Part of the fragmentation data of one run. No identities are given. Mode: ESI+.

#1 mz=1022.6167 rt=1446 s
309.3426 168
453.2158 69
507.3491 69
508.4716 66
659.5341 100
678.4396 138
697.4900 235
744.4446 88
746.8292 69
750.2452 102
838.0312 96
839.6907 90
847.2570 70
931.5486 91
932.8639 78
936.7530 84
953.6364 90
958.9212 175
963.7047 104
964.5933 64
968.2291 118
972.0882 63
982.4608 83
987.8609 114
991.6605 73
1005.0223 421
1005.8485 279
1022.6315 999

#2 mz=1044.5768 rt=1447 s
309.2581 225
341.3784 63
407.3502 59
408.2633 85
447.3460 61
467.5139 63
525.4492 56
659.3920 98
741.5562 128
783.8610 127
835.7098 57
872.8927 74
877.4875 161
896.1056 75
930.3715 59
953.5676 104
954.7603 104
965.4496 65
983.8672 57
995.4086 59
996.2667 99
1005.1407 79
1008.8071 76
1009.8243 189
1027.0635 263
1027.7013 999
1028.3259 111
1044.5775 262

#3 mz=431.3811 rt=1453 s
95.1270 60
107.1272 35
109.1071 49
131.0726 58
163.1841 129
173.1759 348
191.1985 78
193.1656 37
198.1654 72
209.1437 158
226.2366 103
227.1624 58
228.1962 213
243.2076 77
244.1829 999
305.3083 37
309.2470 74
343.1644 41
361.3483 50
371.4103 36
373.3983 48
375.2593 367
376.2703 47
385.4037 46
386.3215 66
403.4258 54
413.3807 385
414.4400 75

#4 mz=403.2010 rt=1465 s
123.1578 39
253.1854 31
277.2872 32
291.2094 63
329.2669 106
345.2582 41
347.1758 999
348.2326 72
357.3987 33
385.3890 304
386.3445 48

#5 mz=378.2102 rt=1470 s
97.0840 85
99.0489 98
113.0634 123
115.1219 52
130.9435 61
136.0706 48
137.1644 97
142.1714 46
157.2041 40
163.1217 38
195.1441 45
206.2112 44
208.2054 71
235.1385 46
236.2526 50
238.2853 44
252.3009 50
303.1888 39
315.2962 68
319.3513 95
320.3872 47
322.2577 346
336.2968 105
343.3443 58
350.2529 81
360.3411 999
361.3283 186
363.1643 39

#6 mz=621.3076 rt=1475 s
415.2835 31
565.2623 999
566.2617 305
603.5387 54
612.2942 45

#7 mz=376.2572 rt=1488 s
83.0844 110
95.0473 76
99.0245 75
111.0935 74
113.0507 350
131.0422 999
149.1902 54
191.2357 38
235.2570 49
250.1530 49
293.2791 111
302.2824 93
320.2715 58
340.4227 39
357.3483 135
358.2991 460
359.2437 178

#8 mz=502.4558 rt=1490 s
140.1750 80
251.2332 34
363.3976 433
389.4239 82
390.3949 999

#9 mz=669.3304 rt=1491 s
181.0253 98
245.0932 39
301.1545 77
313.1183 69
369.1806 675
501.1425 34
557.2035 328
613.2653 999
669.3272 400

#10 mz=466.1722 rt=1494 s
312.3757 95
403.3983 32
406.4543 35
421.4930 129
447.4584 105
448.4092 545
449.4243 999

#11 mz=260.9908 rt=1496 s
109.1440 78
121.1503 104
123.1441 103
135.1554 288
137.1409 31
139.1430 100
147.1511 70
149.1693 311
155.1522 37
163.2120 359
165.2147 165
173.0650 45
177.1861 559
185.1321 37
191.2323 219
198.2492 35
201.2283 43
203.2365 114
215.1451 279
217.2302 36
219.1351 119
233.2100 151
243.1830 999
244.0504 206

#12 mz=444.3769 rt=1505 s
123.1628 107
137.1385 80
149.1259 74
165.1529 79
177.2245 77
187.1818 74
188.2122 200
223.2051 135
257.2163 102
285.3056 113
286.3050 100
291.1719 76
297.3017 170
300.3433 79
311.2832 89
318.2828 143
322.2725 102
341.3377 75
366.0966 71
381.4142 126
387.2817 199
388.2504 438
389.2895 152
399.4669 363
402.3740 84
409.4256 87
426.4043 954
427.3419 999

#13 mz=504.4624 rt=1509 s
140.1699 68
141.1294 55
363.3814 127
364.3983 377
365.3691 244
390.4342 351
391.3973 999
392.3532 596
459.2559 169
486.4140 52

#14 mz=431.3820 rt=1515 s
95.0786 72
109.0849 58
123.1267 61
131.0824 57
149.0816 81
163.1848 135
173.0922 300
181.2309 54
191.1819 123
198.1690 46
208.1696 39
209.1110 150
226.1542 108
227.2317 61
228.2402 232
244.1764 999
245.2517 37
272.1738 50
309.2653 34
320.7014 39
343.0917 54
373.3419 44
375.1288 130
385.3421 38
386.3757 85
403.3470 93
413.3106 403
414.3712 97

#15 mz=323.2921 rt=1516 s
95.0847 601
97.1006 308
107.0849 177
109.1004 881
111.0798 138
111.1162 288
113.0590 713
121.1004 238
123.0798 334
123.1161 842
127.0748 196
135.1161 185
137.0954 351
137.1317 643
141.0904 127
149.1316 168
151.1109 269
151.1474 507
155.1058 338
165.1263 185
165.1626 285
179.1426 179
179.1789 187
183.1369 155
193.1577 148
277.2867 190
305.2814 300
323.2904 999

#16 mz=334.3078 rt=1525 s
109.0755 39
123.1469 50
127.1002 82
141.1837 145
168.1783 34
180.1558 113
190.1842 45
204.2174 38
206.2306 44
208.1539 278
210.1748 32
218.2164 52
220.2524 35
222.2078 37
234.2683 43
236.2166 30
246.2729 42
248.2568 38
316.3086 999
317.3328 112

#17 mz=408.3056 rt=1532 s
123.0935 59
179.1442 31
220.1428 184
221.1794 732
222.2028 166
233.0825 33
248.1552 75
249.1915 230
250.1832 702
266.1036 544
268.2422 46
294.2411 93
295.2258 53
296.3712 33
334.3576 124
337.3183 34
348.3372 50
349.3680 41
352.3183 67
353.3615 50
362.2631 610
363.2874 247
380.4566 87
389.3742 121
390.3762 999
391.3693 259
406.3437 318

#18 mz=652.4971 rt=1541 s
309.2765 317
594.5182 62
597.3228 231
635.3843 999

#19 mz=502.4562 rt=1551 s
140.1180 79
251.1872 32
363.3308 450
389.4072 90
390.3400 999
391.3965 31

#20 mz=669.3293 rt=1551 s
181.0253 103
245.0927 34
301.1548 81
313.1184 72
369.1808 691
501.1412 38
557.2039 342
613.2656 999
669.3281 405

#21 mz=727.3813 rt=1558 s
401.4152 35
592.3682 53
653.3321 32
667.6219 60
669.4077 999
709.5028 71
710.5146 67
718.7083 586

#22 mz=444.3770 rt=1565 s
205.2289 73
223.2294 400
224.2032 99
285.0244 118
286.0577 80
296.1037 93
302.2951 62
303.8955 51
305.0877 52
311.8236 69
314.1357 63
318.3108 160
323.3343 64
345.2596 274
354.3253 48
360.3968 65
370.3999 57
381.2751 175
388.2884 472
389.3439 277
398.7130 87
399.3875 188
409.4271 68
415.0831 67
426.4490 999
427.3065 597
432.1611 48
435.8748 79

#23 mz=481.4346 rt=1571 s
151.1875 40
201.1956 32
293.3222 33
379.1866 31
393.3755 123
407.3129 57
421.4795 121
423.4548 104
425.3398 54
435.4327 180
436.4946 66
445.4767 162
449.3966 49
463.4406 999
464.4060 316

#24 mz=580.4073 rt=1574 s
496.3770 999
497.3662 46
524.3498 199
525.2202 47
562.4120 104

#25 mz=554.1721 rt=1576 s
311.3058 147
378.4197 74
379.3798 84
407.3452 37
424.4032 40
442.3911 88
449.4084 45
465.4884 31
473.4063 94
480.4431 37
491.5403 164
493.4872 34
494.4679 50
496.3419 67
509.3531 87
518.3569 130
519.4789 107
522.4104 44
535.5215 71
536.4763 289
537.4442 999
545.9022 717
546.5203 160

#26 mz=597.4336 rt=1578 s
513.5522 34
537.5076 40
539.5197 32
579.5261 226
580.4857 999

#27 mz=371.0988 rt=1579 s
129.1376 89
147.0806 60
149.1447 74
163.1756 47
175.1478 48
203.1411 89
217.1589 472
241.1985 68
245.2207 116
249.3132 76
259.3206 228
265.1173 80
287.3255 115
301.1459 56
310.3745 197
311.3643 81
313.3403 97
315.2036 627
324.3893 165
325.3471 62
329.3310 53
335.3691 63
342.3935 193
343.3870 54
352.3984 205
353.3565 945
355.1405 999
355.7920 61

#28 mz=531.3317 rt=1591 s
109.1006 47
123.1164 34
140.1064 286
250.1750 31
265.1762 133
276.1883 32
309.1595 73
377.2458 35
377.2990 109
404.2758 119
419.1930 67
419.2981 999
441.2540 34
473.3933 94
475.2587 354

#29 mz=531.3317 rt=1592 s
250.2563 57
264.8977 34
419.3680 999
441.3250 37
457.2910 37
471.3786 54
473.4859 109
475.3436 590
485.5389 31
512.6693 48
513.4577 487
514.4561 76

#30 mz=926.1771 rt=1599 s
339.9584 113
524.2403 33
552.1123 999
570.1340 416
909.1118 108

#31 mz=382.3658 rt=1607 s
326.3765 51
340.3849 82
354.4137 677
364.3646 226
365.3762 43
382.3701 999

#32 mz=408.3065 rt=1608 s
95.1224 38
109.1417 49
124.0948 43
151.1512 66
220.2114 108
221.1992 684
222.2497 111
249.1836 236
250.1509 698
252.2876 37
266.1707 566
277.3029 49
278.2757 55
294.2804 43
347.4193 37
348.3252 60
349.3234 51
350.3215 103
352.3630 71
353.3123 36
362.3882 628
363.3572 133
364.2798 51
372.3647 112
389.3905 82
390.3734 999
391.3619 179
406.3085 217

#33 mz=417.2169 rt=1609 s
305.1552 41
319.1628 42
361.1719 999
361.9420 43
363.1511 80
375.1809 63
399.3161 200

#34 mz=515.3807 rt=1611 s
403.4019 67
441.3204 230
459.2976 999
497.4116 270
498.3425 78

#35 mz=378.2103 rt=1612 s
109.0999 440
123.0800 394
136.0747 648
178.8765 331
319.2979 999
319.6558 382
319.7881 335
354.0024 434
360.3214 651

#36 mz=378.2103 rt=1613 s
99.1062 136
111.1325 98
113.1098 87
115.0642 116
131.0500 65
141.1235 80
157.1671 84
167.2093 82
191.1226 75
204.9680 67
208.2204 81
236.1155 63
237.1076 66
238.2492 111
247.2853 91
248.1987 108
251.1451 68
266.2484 86
310.8439 68
315.3058 85
318.2463 95
319.3781 302
320.3792 138
322.2637 80
333.3665 100
350.3742 110
360.3303 999
361.3145 294

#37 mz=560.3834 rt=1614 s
221.2760 39
255.2787 35
388.3039 39
419.4453 206
427.3475 85
448.4642 45
449.3620 63
461.3887 38
463.6778 82
469.3802 64
470.5297 38
472.5095 73
473.4268 201
479.3888 49
484.4920 54
497.4305 87
500.3877 103
502.3318 221
503.4135 64
504.3545 65
515.4116 999
516.7542 82
524.4335 63
525.2972 222
532.5186 35
541.5035 135
542.4830 515
543.3189 565

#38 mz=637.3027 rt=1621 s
581.2839 999
628.9756 330

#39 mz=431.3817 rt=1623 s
107.0809 32
131.1725 46
163.1497 106
173.1521 256
175.1329 39
181.2052 51
191.1959 68
193.2228 49
208.1907 38
209.1920 126
226.2336 82
227.1790 66
228.1903 314
244.1005 999
245.2581 43
272.3398 56
311.3577 60
312.3273 116
375.1664 78
386.4245 47
413.3510 212
414.2778 53

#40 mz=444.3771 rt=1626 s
121.1036 47
149.1028 52
195.2150 69
203.1064 51
223.1350 151
224.2345 216
257.2885 171
266.3064 57
286.2301 199
300.3544 412
311.3654 143
318.2904 101
332.3716 94
370.2595 143
371.2131 60
381.4370 90
387.4198 105
388.2532 183
389.3591 77
399.4868 87
408.3843 58
409.3605 202
414.3124 49
415.4869 85
424.7285 49
426.3581 814
427.2864 999
435.7953 84

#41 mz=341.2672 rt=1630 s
95.0949 141
109.1333 91
111.0538 94
117.1108 174
134.9878 97
165.1776 126
171.1305 85
209.0714 98
219.2517 100
220.2025 101
229.2372 222
243.2656 119
249.2844 98
253.1874 178
255.0954 118
257.3182 79
267.2117 893
268.3198 256
271.2329 106
281.2336 532
283.1429 131
285.3390 365
295.2269 153
296.3585 459
299.3438 999
309.2748 86
313.3611 301
322.7652 189

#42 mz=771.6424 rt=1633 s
395.3428 32
457.3299 41
477.3645 34
547.4266 34
629.5402 40
630.7039 59
641.5498 71
659.4796 115
660.5665 34
673.6340 65
682.5274 32
683.2939 57
685.2816 81
692.7524 40
697.7132 41
708.7751 39
711.6165 97
713.5723 124
725.7482 46
727.2372 54
736.5832 999
737.5216 60
739.7126 47
741.5693 39
742.4403 33
753.5410 180
754.7054 217
762.5139 110

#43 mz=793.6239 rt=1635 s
274.1793 161
337.4045 135
407.6926 144
408.4075 846
491.5699 144
549.3888 137
571.2881 124
596.4231 120
606.8431 284
607.8071 320
608.7410 999
652.8359 155
656.5609 145
670.8923 164
714.9965 209
719.5834 135
725.4163 138
733.7079 173
734.7666 121
736.7027 131
750.4105 129
757.4305 181
758.8333 364
763.9515 164
775.5905 310
776.5562 753
782.1362 191
785.0139 391

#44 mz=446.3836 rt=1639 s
121.1606 45
163.1771 43
169.1858 56
206.2318 154
226.2848 239
297.3007 72
299.2546 53
302.8244 52
308.3855 45
320.3547 145
327.3851 49
345.3842 64
346.2796 180
347.3803 55
355.3017 81
369.2065 54
373.3034 223
383.3545 65
386.3192 52
388.3802 73
389.4042 103
390.3318 175
391.2126 131
401.4278 174
411.2510 65
428.4475 600
429.3750 999
430.2336 268

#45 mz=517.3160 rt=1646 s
137.1805 42
149.1607 46
233.2174 64
255.2107 47
297.2250 42
387.2914 34
389.3931 35
391.2758 47
395.4850 38
403.4084 35
404.4237 50
405.4211 107
429.4047 57
433.3549 58
445.4533 43
454.4348 51
457.3390 68
459.5380 92
461.2821 378
471.4646 115
473.4554 56
475.4668 41
481.4900 86
482.3803 47
494.1110 35
499.4080 999
500.4129 170
508.6708 37

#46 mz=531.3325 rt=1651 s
95.0845 38
109.1011 35
137.1315 40
140.1063 207
250.1781 54
265.1754 127
309.1619 69
349.2272 33
363.1350 46
377.3007 162
404.2743 85
418.2899 36
419.1955 97
419.2981 999
446.3591 128
473.3946 86
475.2575 335

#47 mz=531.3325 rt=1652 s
377.2984 70
404.2447 36
419.2538 999
441.2807 37
446.3936 213
471.3694 68
473.5201 89
475.2914 685
485.5016 43
513.3541 532
514.3483 126

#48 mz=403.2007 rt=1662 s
217.1088 75
291.1284 47
329.1909 34
346.3576 52
347.1429 999
348.1986 35
384.3812 58
385.3151 330

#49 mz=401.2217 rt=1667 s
289.0976 39
311.2928 164
312.2966 47
345.1599 397
401.2219 999

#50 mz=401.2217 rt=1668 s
275.3129 32
289.0963 30
311.3088 381
312.3889 114
345.1580 999
346.1996 98
355.3677 35
356.3838 40
365.3279 35
383.2453 325
384.2728 54

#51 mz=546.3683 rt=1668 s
107.1233 176
108.8981 172
133.0860 302
213.7615 154
224.7492 178
230.9765 203
239.9902 185
262.0766 167
265.2242 168
284.0289 181
291.2299 297
391.3510 999
403.2003 798
439.0327 180
457.2042 204
487.4082 267
488.5728 193
537.9819 179

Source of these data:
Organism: Homo sapiens
Acquired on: LTQ Orbitrap Velos
Time: 48 h
Treatment: icMERS-CoV infection
Extract: MPLEx chloroform phase (lipids)
Material: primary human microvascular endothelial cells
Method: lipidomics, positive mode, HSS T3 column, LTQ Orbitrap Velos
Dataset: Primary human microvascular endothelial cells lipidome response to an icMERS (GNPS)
